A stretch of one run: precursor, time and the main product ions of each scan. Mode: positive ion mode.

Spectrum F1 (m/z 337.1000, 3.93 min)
{"peaks": [[101.116, 92], [123.026, 71], [134.069, 63], [145.068, 61], [155.104, 74], [181.125, 61], [186.087, 74], [191.144, 58], [201.010, 71], [211.097, 100], [222.131, 74], [240.078, 66], [243.170, 74], [252.956, 58], [264.911, 90], [265.073, 68], [273.142, 61], [287.131, 92], [301.188, 58], [306.060, 71], [321.164, 74], [335.186, 97]]}

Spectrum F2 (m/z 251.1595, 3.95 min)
{"peaks": [[123.121, 18], [124.082, 16], [133.105, 20], [134.046, 23], [175.140, 15], [193.190, 29], [203.065, 20], [209.950, 14], [211.167, 15], [217.182, 20], [219.047, 22], [220.139, 27], [233.094, 20], [233.149, 14], [234.956, 17], [236.102, 30], [238.015, 23], [239.122, 16], [242.091, 26], [246.871, 11], [248.064, 18], [251.162, 100]]}

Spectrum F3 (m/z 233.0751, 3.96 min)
{"peaks": [[107.088, 23], [123.079, 14], [210.118, 13], [233.078, 100]]}

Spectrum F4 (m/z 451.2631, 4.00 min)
{"peaks": [[105.073, 25], [145.092, 21], [202.909, 25], [203.150, 22], [207.132, 23], [211.132, 25], [227.131, 24], [229.077, 21], [245.138, 25], [259.102, 22], [261.142, 26], [293.134, 23], [325.083, 21], [335.178, 36], [343.189, 24], [419.123, 22], [419.223, 24], [431.903, 34], [435.216, 29], [449.210, 55], [449.250, 67], [451.267, 100]]}

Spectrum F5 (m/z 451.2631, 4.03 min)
{"peaks": [[83.072, 18], [95.079, 21], [128.112, 18], [167.111, 16], [203.104, 21], [217.981, 18], [223.097, 21], [251.122, 17], [261.103, 24], [279.152, 16], [308.150, 19], [311.217, 18], [335.178, 41], [363.210, 16], [391.192, 26], [414.257, 16], [431.303, 23], [434.863, 20], [437.100, 19], [449.207, 18], [449.247, 54], [451.268, 100]]}

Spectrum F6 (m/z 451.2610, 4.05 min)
{"peaks": [[97.099, 23], [98.103, 23], [125.062, 45], [169.084, 23], [175.113, 25], [185.141, 26], [193.082, 26], [209.078, 100], [243.058, 27], [245.131, 46], [265.085, 22], [267.122, 24], [268.126, 23], [290.145, 24], [309.164, 43], [335.177, 56], [359.187, 23], [393.222, 31], [405.184, 28], [448.313, 40], [449.156, 23], [449.255, 23]]}

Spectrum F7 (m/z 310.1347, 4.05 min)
{"peaks": [[99.080, 55], [167.070, 55], [172.028, 55], [187.108, 72], [193.060, 57], [193.118, 57], [198.070, 53], [205.079, 89], [211.135, 64], [216.191, 55], [223.139, 53], [231.089, 81], [238.012, 53], [245.059, 62], [261.181, 49], [278.141, 55], [293.213, 64], [295.156, 77], [295.191, 53], [297.165, 53], [305.089, 55], [310.137, 100]]}

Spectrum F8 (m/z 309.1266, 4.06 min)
{"peaks": [[83.052, 11], [99.042, 13], [138.090, 13], [152.110, 14], [175.071, 13], [179.099, 13], [187.113, 13], [187.132, 13], [197.099, 11], [212.065, 14], [223.139, 13], [239.048, 11], [255.143, 14], [266.057, 15], [270.123, 14], [276.218, 12], [288.150, 19], [291.086, 14], [291.194, 27], [298.120, 17], [307.190, 14], [309.131, 100]]}

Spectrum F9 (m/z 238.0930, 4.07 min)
{"peaks": [[95.087, 12], [97.106, 9], [101.088, 10], [105.033, 16], [117.091, 10], [118.094, 12], [123.048, 12], [139.056, 8], [143.103, 8], [149.031, 9], [155.077, 12], [158.997, 8], [163.053, 13], [163.077, 100], [163.140, 9], [164.088, 10], [175.095, 8], [179.115, 7], [207.054, 10], [227.053, 7], [231.052, 11], [238.095, 20]]}

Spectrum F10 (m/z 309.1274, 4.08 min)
{"peaks": [[143.108, 7], [161.093, 11], [189.110, 6], [205.125, 5], [215.132, 7], [223.142, 7], [229.194, 8], [249.107, 6], [249.207, 5], [259.083, 5], [265.184, 5], [270.889, 8], [272.149, 8], [273.188, 11], [289.186, 7], [291.199, 5], [291.245, 7], [292.198, 8], [306.296, 5], [307.152, 10], [307.192, 12], [309.131, 100]]}

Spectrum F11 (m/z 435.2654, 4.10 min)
{"peaks": [[119.087, 12], [138.105, 18], [195.102, 14], [213.110, 15], [225.056, 16], [227.141, 13], [231.124, 11], [237.067, 13], [251.154, 14], [255.095, 14], [271.122, 13], [318.105, 14], [319.153, 25], [320.146, 14], [336.186, 14], [399.189, 11], [401.221, 21], [402.217, 13], [413.217, 14], [433.219, 16], [433.260, 17], [435.269, 100]]}

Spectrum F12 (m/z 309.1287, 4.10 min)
{"peaks": [[101.056, 8], [129.053, 8], [139.049, 12], [155.107, 7], [166.101, 8], [167.106, 8], [175.113, 9], [187.108, 8], [191.139, 7], [215.018, 7], [218.084, 7], [232.140, 7], [247.180, 12], [249.107, 11], [259.083, 7], [263.073, 6], [266.076, 11], [281.105, 8], [290.709, 6], [291.218, 11], [307.182, 17], [309.132, 100]]}

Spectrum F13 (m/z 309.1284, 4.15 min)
{"peaks": [[94.074, 9], [119.035, 10], [131.084, 8], [135.081, 8], [151.112, 12], [155.121, 7], [177.082, 6], [206.132, 8], [211.074, 13], [213.043, 7], [222.030, 8], [227.164, 7], [233.146, 7], [263.122, 10], [263.167, 7], [265.112, 9], [273.178, 8], [275.203, 11], [291.194, 8], [293.172, 6], [307.183, 9], [309.130, 100]]}

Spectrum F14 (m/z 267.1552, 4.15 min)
{"peaks": [[107.069, 22], [114.139, 4], [119.087, 21], [123.039, 17], [127.102, 19], [159.115, 20], [183.087, 13], [187.102, 16], [203.232, 6], [210.915, 12], [212.921, 14], [223.168, 13], [239.933, 15], [245.096, 7], [249.150, 16], [250.151, 21], [263.018, 8], [265.145, 28], [267.155, 100]]}

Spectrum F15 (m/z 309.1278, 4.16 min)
{"peaks": [[99.058, 7], [99.080, 7], [109.071, 8], [125.067, 8], [143.108, 9], [163.122, 10], [165.081, 10], [171.117, 11], [187.148, 7], [193.057, 7], [205.144, 8], [219.867, 8], [231.119, 10], [245.184, 8], [250.135, 8], [263.167, 9], [269.099, 9], [286.072, 8], [289.060, 7], [293.175, 8], [300.145, 9], [309.129, 100]]}

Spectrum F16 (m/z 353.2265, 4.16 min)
{"peaks": [[95.052, 17], [125.113, 10], [159.030, 17], [161.098, 18], [200.068, 15], [224.089, 14], [229.071, 13], [235.093, 12], [235.126, 10], [243.176, 17], [254.876, 14], [263.080, 12], [281.095, 13], [291.204, 10], [307.204, 14], [317.197, 10], [318.169, 16], [323.112, 12], [334.217, 14], [351.196, 12], [351.219, 26], [353.228, 100]]}

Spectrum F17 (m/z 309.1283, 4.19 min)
{"peaks": [[93.057, 12], [119.085, 16], [133.105, 16], [188.010, 21], [189.049, 13], [189.129, 13], [193.148, 9], [236.083, 13], [249.138, 9], [251.125, 31], [259.085, 16], [261.197, 16], [262.047, 17], [265.216, 9], [275.124, 16], [291.184, 12], [292.933, 11], [295.163, 15], [305.113, 20], [307.186, 23], [307.235, 14], [309.130, 100]]}

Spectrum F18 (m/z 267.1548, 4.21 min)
{"peaks": [[114.092, 15], [133.100, 13], [133.968, 13], [149.124, 13], [163.112, 13], [186.139, 16], [193.096, 26], [205.099, 21], [207.103, 20], [208.104, 12], [209.111, 15], [236.840, 26], [239.134, 21], [243.198, 4], [249.144, 20], [255.121, 10], [263.057, 13], [267.157, 100]]}

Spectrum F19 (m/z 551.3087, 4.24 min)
{"peaks": [[133.027, 28], [177.050, 26], [211.022, 27], [251.134, 31], [277.137, 37], [281.155, 35], [307.149, 41], [307.197, 32], [313.060, 24], [325.180, 26], [337.088, 41], [349.187, 40], [351.140, 24], [435.244, 25], [463.205, 32], [484.778, 24], [498.230, 25], [533.257, 27], [540.319, 43], [549.185, 26], [549.306, 35], [551.312, 100]]}

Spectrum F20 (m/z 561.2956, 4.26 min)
{"peaks": [[133.082, 27], [143.110, 27], [179.112, 33], [191.070, 24], [217.126, 26], [227.062, 25], [239.125, 24], [241.134, 30], [281.155, 26], [283.058, 27], [288.113, 31], [291.200, 23], [303.178, 27], [319.075, 35], [327.209, 28], [345.209, 23], [361.208, 23], [464.732, 27], [481.289, 25], [482.264, 32], [559.280, 31], [561.292, 100]]}

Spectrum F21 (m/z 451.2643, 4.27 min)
{"peaks": [[95.083, 10], [97.102, 20], [121.044, 11], [125.095, 11], [126.102, 10], [171.102, 10], [189.109, 28], [209.050, 12], [217.143, 23], [227.128, 30], [233.074, 13], [234.076, 11], [235.094, 11], [239.125, 26], [245.139, 100], [246.144, 18], [397.228, 24], [397.285, 11], [415.236, 35], [416.236, 16], [416.262, 17], [449.248, 34]]}

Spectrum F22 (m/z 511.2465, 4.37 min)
{"peaks": [[117.074, 16], [123.042, 15], [179.065, 17], [267.115, 22], [267.149, 16], [268.127, 14], [287.043, 13], [299.197, 16], [309.207, 13], [342.164, 17], [359.262, 13], [375.191, 16], [438.113, 14], [441.299, 14], [451.485, 13], [485.147, 12], [493.243, 18], [493.287, 16], [496.357, 13], [498.488, 15], [509.274, 41], [511.249, 100]]}

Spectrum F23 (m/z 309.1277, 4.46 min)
{"peaks": [[93.069, 19], [123.044, 22], [131.098, 11], [136.074, 12], [165.112, 10], [166.965, 11], [175.140, 12], [183.103, 14], [185.048, 14], [210.065, 13], [217.041, 12], [228.959, 10], [245.078, 12], [247.168, 11], [254.045, 10], [283.189, 12], [287.080, 12], [291.191, 11], [293.180, 16], [299.135, 10], [307.151, 18], [309.130, 100]]}

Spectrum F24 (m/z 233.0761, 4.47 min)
{"peaks": [[158.044, 5], [175.087, 27], [201.103, 44], [204.099, 32], [215.033, 15], [215.097, 23], [229.080, 17], [231.055, 31], [233.079, 100]]}

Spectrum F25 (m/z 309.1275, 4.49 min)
{"peaks": [[107.085, 9], [118.033, 9], [145.104, 14], [165.053, 10], [166.954, 9], [177.093, 13], [182.046, 11], [195.135, 9], [199.111, 11], [228.107, 14], [230.931, 14], [231.113, 12], [247.090, 8], [247.159, 8], [248.099, 11], [249.075, 10], [254.066, 10], [275.197, 8], [292.196, 9], [293.176, 8], [295.122, 12], [309.131, 100]]}

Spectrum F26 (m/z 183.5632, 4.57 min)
{"peaks": [[95.043, 22], [124.991, 24], [125.990, 13], [137.011, 24], [141.955, 17], [143.002, 24], [149.094, 29], [159.973, 36], [161.013, 20], [163.028, 23], [163.965, 16], [167.106, 20], [169.019, 17], [172.055, 97], [172.138, 32], [172.164, 22], [172.185, 7], [173.051, 23], [179.018, 17], [179.097, 10], [181.064, 100]]}

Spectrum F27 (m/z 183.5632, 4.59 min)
{"peaks": [[124.984, 26], [125.065, 22], [126.983, 28], [142.996, 37], [145.016, 57], [155.107, 23], [156.135, 19], [159.968, 26], [160.992, 19], [161.014, 33], [163.028, 57], [164.986, 38], [165.015, 31], [165.094, 31], [169.014, 28], [172.057, 60], [177.974, 28], [178.974, 11], [179.001, 30], [179.021, 69], [179.118, 22], [181.061, 100]]}

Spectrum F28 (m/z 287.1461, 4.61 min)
{"peaks": [[113.060, 100], [113.118, 4], [114.064, 13], [115.066, 7], [240.106, 6], [285.290, 14]]}

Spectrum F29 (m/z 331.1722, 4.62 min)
{"peaks": [[107.084, 16], [113.033, 11], [113.060, 100], [135.114, 14], [137.058, 13], [164.075, 12], [177.114, 19], [189.042, 14], [232.129, 17], [233.101, 17], [234.123, 20], [240.235, 12], [240.925, 10], [241.073, 9], [241.234, 13], [258.882, 11], [271.244, 11], [282.085, 10], [289.143, 12], [312.290, 11], [312.896, 10], [325.088, 17]]}

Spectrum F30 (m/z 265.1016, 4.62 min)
{"peaks": [[181.040, 6], [203.020, 8], [205.165, 3], [206.150, 4], [218.120, 6], [223.136, 6], [231.153, 8], [235.106, 6], [240.211, 5], [249.153, 5], [265.105, 100]]}

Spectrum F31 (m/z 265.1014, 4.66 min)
{"peaks": [[105.032, 17], [143.106, 17], [175.148, 13], [182.947, 16], [190.031, 17], [218.934, 16], [227.133, 16], [229.068, 10], [235.071, 13], [239.131, 12], [242.909, 8], [249.144, 15], [252.902, 17], [255.035, 16], [258.891, 5], [261.313, 8], [265.103, 100]]}

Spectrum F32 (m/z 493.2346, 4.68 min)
{"peaks": [[123.043, 22], [163.112, 22], [169.128, 24], [215.115, 25], [236.098, 30], [249.107, 40], [261.108, 19], [263.118, 21], [281.102, 20], [285.005, 19], [301.160, 24], [319.068, 19], [322.092, 26], [365.156, 21], [375.198, 19], [417.189, 19], [465.986, 23], [477.031, 20], [483.787, 23], [491.218, 23], [491.293, 21], [493.241, 100]]}

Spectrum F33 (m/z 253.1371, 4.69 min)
{"peaks": [[99.118, 19], [111.081, 21], [165.132, 19], [208.050, 23], [227.128, 22], [234.946, 16], [234.989, 26], [235.138, 22], [236.950, 15], [237.167, 12], [253.140, 100]]}

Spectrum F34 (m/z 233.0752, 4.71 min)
{"peaks": [[110.871, 26], [168.070, 27], [175.095, 12], [189.041, 22], [199.182, 25], [204.110, 24], [214.114, 27], [215.097, 19], [216.057, 22], [217.185, 35], [233.079, 100]]}

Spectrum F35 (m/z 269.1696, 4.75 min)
{"peaks": [[101.074, 22], [135.078, 23], [159.085, 18], [173.997, 18], [179.104, 19], [185.121, 19], [205.196, 19], [208.035, 5], [223.128, 100], [224.133, 18], [235.209, 18], [245.046, 44], [249.106, 22], [258.109, 27], [267.152, 49], [269.172, 42]]}

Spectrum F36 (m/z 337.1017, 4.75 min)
{"peaks": [[111.079, 10], [151.105, 27], [163.116, 23], [193.143, 12], [227.082, 18], [235.068, 18], [241.236, 16], [242.859, 14], [247.081, 14], [249.081, 16], [273.195, 11], [284.007, 22], [285.038, 19], [292.245, 24], [295.139, 17], [302.097, 21], [317.214, 22], [330.028, 20], [335.185, 12], [335.218, 10], [335.298, 14], [337.106, 100]]}

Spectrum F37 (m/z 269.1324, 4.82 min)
{"peaks": [[97.104, 9], [125.007, 8], [131.970, 8], [143.087, 11], [158.017, 13], [169.016, 10], [172.961, 7], [184.077, 8], [184.174, 9], [186.044, 14], [191.111, 13], [193.096, 9], [209.050, 7], [211.143, 9], [217.047, 8], [224.145, 10], [250.151, 10], [250.939, 8], [251.198, 5], [259.147, 10], [269.134, 100]]}

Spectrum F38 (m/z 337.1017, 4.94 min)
{"peaks": [[153.089, 27], [175.113, 21], [190.072, 20], [211.091, 21], [222.117, 13], [231.049, 15], [237.023, 20], [246.070, 13], [252.981, 16], [264.966, 28], [276.907, 15], [277.089, 16], [281.770, 19], [285.082, 13], [299.197, 17], [309.137, 19], [318.898, 19], [319.104, 19], [328.150, 24], [335.217, 56], [335.302, 15], [337.106, 100]]}

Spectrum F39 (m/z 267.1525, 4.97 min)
{"peaks": [[109.062, 22], [142.131, 32], [144.106, 14], [156.040, 16], [191.133, 26], [195.105, 14], [222.161, 19], [232.140, 27], [233.234, 14], [235.111, 18], [247.083, 20], [251.182, 26], [265.138, 8], [267.156, 100]]}

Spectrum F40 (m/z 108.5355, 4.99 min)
{"peaks": [[78.679, 5], [87.002, 27], [90.951, 31], [97.512, 24], [98.513, 100], [100.279, 16]]}

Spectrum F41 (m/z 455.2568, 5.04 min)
{"peaks": [[143.030, 18], [165.135, 22], [196.133, 27], [239.144, 35], [239.936, 18], [259.205, 19], [279.196, 18], [286.126, 22], [289.030, 22], [332.167, 23], [336.175, 27], [339.224, 22], [343.193, 22], [345.217, 22], [359.697, 24], [375.654, 24], [376.202, 24], [438.051, 18], [439.266, 18], [452.142, 22], [453.231, 19], [455.258, 100]]}

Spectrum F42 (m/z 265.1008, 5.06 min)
{"peaks": [[193.058, 100], [209.054, 82], [219.100, 58], [225.149, 76], [226.070, 61], [229.050, 67], [229.195, 82], [230.923, 45], [247.165, 45]]}

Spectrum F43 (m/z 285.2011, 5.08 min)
{"peaks": [[97.090, 12], [105.037, 14], [111.119, 16], [113.059, 31], [169.110, 13], [181.125, 14], [189.102, 17], [191.095, 14], [199.066, 10], [205.190, 11], [207.212, 19], [209.045, 15], [230.841, 11], [235.093, 14], [240.257, 14], [245.078, 8], [266.863, 7], [268.293, 11], [269.198, 10], [274.065, 15], [282.858, 7], [285.205, 100]]}

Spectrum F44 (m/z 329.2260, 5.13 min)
{"peaks": [[113.062, 6], [113.105, 7], [149.061, 7], [149.097, 8], [167.047, 7], [175.026, 7], [197.118, 7], [199.075, 11], [200.101, 8], [203.008, 8], [207.071, 7], [214.105, 10], [258.039, 8], [263.084, 8], [274.969, 9], [292.913, 8], [309.207, 7], [315.224, 6], [327.115, 7], [327.230, 8], [327.256, 7], [329.230, 100]]}

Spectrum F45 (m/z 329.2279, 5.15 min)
{"peaks": [[97.108, 19], [99.011, 17], [113.058, 13], [123.114, 14], [133.098, 21], [149.014, 12], [196.082, 16], [219.040, 15], [227.139, 17], [234.074, 23], [254.071, 17], [255.101, 15], [259.089, 15], [259.243, 16], [289.016, 15], [303.147, 14], [311.181, 16], [313.201, 12], [318.343, 20], [327.172, 15], [327.212, 13], [329.230, 100]]}

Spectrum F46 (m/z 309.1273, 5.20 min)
{"peaks": [[105.033, 5], [120.093, 5], [131.086, 5], [165.090, 8], [175.148, 6], [217.053, 4], [240.214, 5], [251.242, 4], [253.118, 5], [255.083, 5], [263.161, 6], [279.106, 4], [281.076, 7], [293.122, 7], [293.210, 9], [295.171, 5], [299.142, 10], [303.179, 5], [307.142, 6], [309.129, 100]]}

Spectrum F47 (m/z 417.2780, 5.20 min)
{"peaks": [[97.065, 11], [119.086, 46], [130.049, 15], [133.061, 14], [159.103, 10], [168.086, 15], [174.898, 11], [205.079, 11], [209.034, 13], [209.114, 13], [213.087, 10], [259.080, 11], [261.110, 11], [275.190, 15], [280.969, 14], [281.121, 14], [301.102, 13], [360.366, 12], [386.140, 11], [398.160, 13], [415.221, 17], [417.283, 100]]}

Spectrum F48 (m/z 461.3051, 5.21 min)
{"peaks": [[134.065, 9], [140.071, 9], [141.091, 9], [184.075, 9], [195.030, 10], [227.131, 11], [228.141, 12], [245.144, 11], [249.195, 11], [263.164, 9], [271.155, 12], [271.194, 10], [281.076, 10], [281.139, 13], [287.101, 10], [315.158, 14], [329.143, 9], [404.147, 10], [425.295, 14], [444.275, 18], [459.279, 12], [461.311, 100]]}

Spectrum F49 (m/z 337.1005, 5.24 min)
{"peaks": [[149.131, 14], [177.050, 11], [179.139, 9], [181.026, 10], [189.000, 14], [194.121, 14], [195.099, 11], [221.094, 14], [223.175, 15], [225.095, 22], [241.094, 13], [275.203, 18], [281.155, 14], [283.173, 10], [296.908, 10], [298.079, 10], [301.209, 10], [317.140, 21], [320.907, 13], [325.928, 11], [335.218, 79], [337.103, 100]]}

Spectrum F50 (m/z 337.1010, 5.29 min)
{"peaks": [[140.077, 10], [173.103, 10], [175.095, 15], [191.144, 13], [223.047, 10], [236.947, 13], [244.199, 16], [256.889, 11], [275.048, 11], [277.179, 11], [282.135, 14], [286.075, 16], [290.176, 13], [290.919, 12], [295.191, 14], [307.246, 16], [315.118, 13], [319.186, 10], [335.184, 13], [335.223, 46], [335.266, 12], [337.105, 100]]}

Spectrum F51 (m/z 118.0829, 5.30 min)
{"peaks": [[99.950, 27], [118.086, 100]]}

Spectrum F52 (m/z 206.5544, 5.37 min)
{"peaks": [[105.033, 100], [106.010, 13], [119.004, 8], [126.987, 10], [160.989, 27], [161.999, 9], [177.042, 13], [179.002, 12], [190.960, 14], [195.049, 14], [195.177, 14], [195.976, 10], [196.936, 10], [197.011, 23], [204.034, 13]]}

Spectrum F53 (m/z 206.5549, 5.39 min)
{"peaks": [[105.033, 100], [105.054, 15], [106.031, 13], [150.985, 10], [160.989, 31], [177.037, 10], [179.001, 29], [180.100, 9], [186.044, 12], [194.974, 9], [195.051, 13], [197.011, 47], [198.012, 15], [199.969, 9], [204.046, 14]]}

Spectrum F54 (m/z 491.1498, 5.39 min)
{"peaks": [[105.034, 10], [149.060, 18], [160.992, 6], [267.054, 5], [334.097, 100], [335.100, 10], [371.079, 6], [389.090, 7], [475.105, 16], [476.108, 5]]}

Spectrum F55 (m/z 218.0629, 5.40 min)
{"peaks": [[105.033, 100], [106.039, 10], [147.983, 4], [157.077, 4], [160.991, 24], [162.988, 6], [173.032, 4], [177.124, 7], [179.001, 20], [195.013, 9], [195.038, 10], [195.057, 11], [197.016, 9], [199.004, 5], [201.007, 8], [201.244, 6], [201.971, 6], [204.063, 9], [215.024, 60], [216.068, 12]]}

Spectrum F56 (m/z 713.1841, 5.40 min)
{"peaks": [[161.003, 10], [179.005, 17], [197.008, 12], [204.113, 10], [215.024, 13], [228.059, 12], [249.040, 10], [260.203, 10], [267.052, 13], [285.062, 10], [286.099, 11], [339.183, 10], [346.113, 13], [395.249, 11], [399.075, 100], [400.079, 26], [400.110, 10], [417.084, 76], [417.274, 10], [418.087, 23], [419.098, 14], [637.136, 10]]}

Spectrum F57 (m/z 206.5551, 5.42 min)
{"peaks": [[105.033, 100], [106.036, 14], [160.989, 23], [179.002, 26], [195.045, 19], [196.026, 12], [196.046, 11], [196.956, 9], [197.011, 37], [202.016, 8]]}

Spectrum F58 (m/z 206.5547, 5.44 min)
{"peaks": [[105.034, 100], [106.035, 27], [119.897, 9], [160.992, 31], [166.867, 10], [170.961, 12], [177.037, 14], [179.003, 21], [195.053, 35], [196.110, 15], [197.008, 31], [203.065, 14], [204.056, 28]]}

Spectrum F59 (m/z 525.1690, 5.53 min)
{"peaks": [[117.072, 9], [139.103, 11], [165.104, 9], [255.019, 9], [263.057, 10], [263.193, 9], [269.174, 12], [277.139, 10], [310.174, 14], [311.118, 10], [334.100, 11], [347.214, 13], [386.092, 12], [391.310, 11], [393.330, 11], [396.115, 10], [457.168, 9], [472.349, 12], [497.279, 10], [522.320, 12], [523.318, 20], [525.173, 100]]}

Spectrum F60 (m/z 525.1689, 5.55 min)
{"peaks": [[164.978, 7], [175.113, 7], [189.109, 6], [245.174, 6], [257.067, 6], [284.128, 6], [285.065, 6], [321.202, 6], [333.096, 7], [341.136, 7], [345.716, 6], [367.663, 7], [409.024, 7], [451.988, 6], [458.788, 9], [480.280, 6], [494.184, 6], [506.263, 7], [509.270, 8], [523.238, 7], [523.309, 9], [525.173, 100]]}

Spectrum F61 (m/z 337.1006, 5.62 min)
{"peaks": [[133.088, 54], [159.120, 44], [177.125, 51], [179.073, 24], [189.112, 39], [193.124, 42], [195.107, 46], [196.127, 100], [217.191, 37], [218.101, 66], [234.102, 39], [245.053, 29], [258.276, 39], [267.130, 64], [297.203, 22], [311.983, 27], [315.175, 29], [328.706, 47], [335.214, 47], [335.284, 49], [335.335, 27]]}

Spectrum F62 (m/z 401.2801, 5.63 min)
{"peaks": [[150.096, 60], [153.094, 68], [184.123, 57], [185.076, 47], [185.138, 66], [190.061, 38], [215.150, 60], [231.167, 70], [238.996, 55], [248.023, 38], [259.090, 45], [265.099, 45], [279.145, 100], [302.891, 55], [349.214, 47], [350.186, 68], [358.116, 62], [366.291, 51], [372.687, 70], [377.164, 60], [385.267, 43], [399.249, 45]]}

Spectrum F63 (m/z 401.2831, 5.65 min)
{"peaks": [[121.094, 7], [153.136, 5], [169.027, 9], [193.052, 7], [209.051, 7], [213.933, 5], [239.137, 6], [247.077, 7], [257.071, 9], [282.148, 9], [285.092, 6], [291.279, 6], [293.155, 12], [329.258, 7], [355.929, 5], [369.170, 9], [380.905, 7], [399.141, 5], [399.213, 5], [399.241, 8], [399.292, 5], [401.287, 100]]}

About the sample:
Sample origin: Homo sapiens
Instrument: maXis
This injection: time: Week 4; clinical group: healthy; method: reverse phase C18, positive ESI, Maxis Impact II; material: skin swab, upper back
Study: Lululemon clothes study
Tags: clothes, beauty
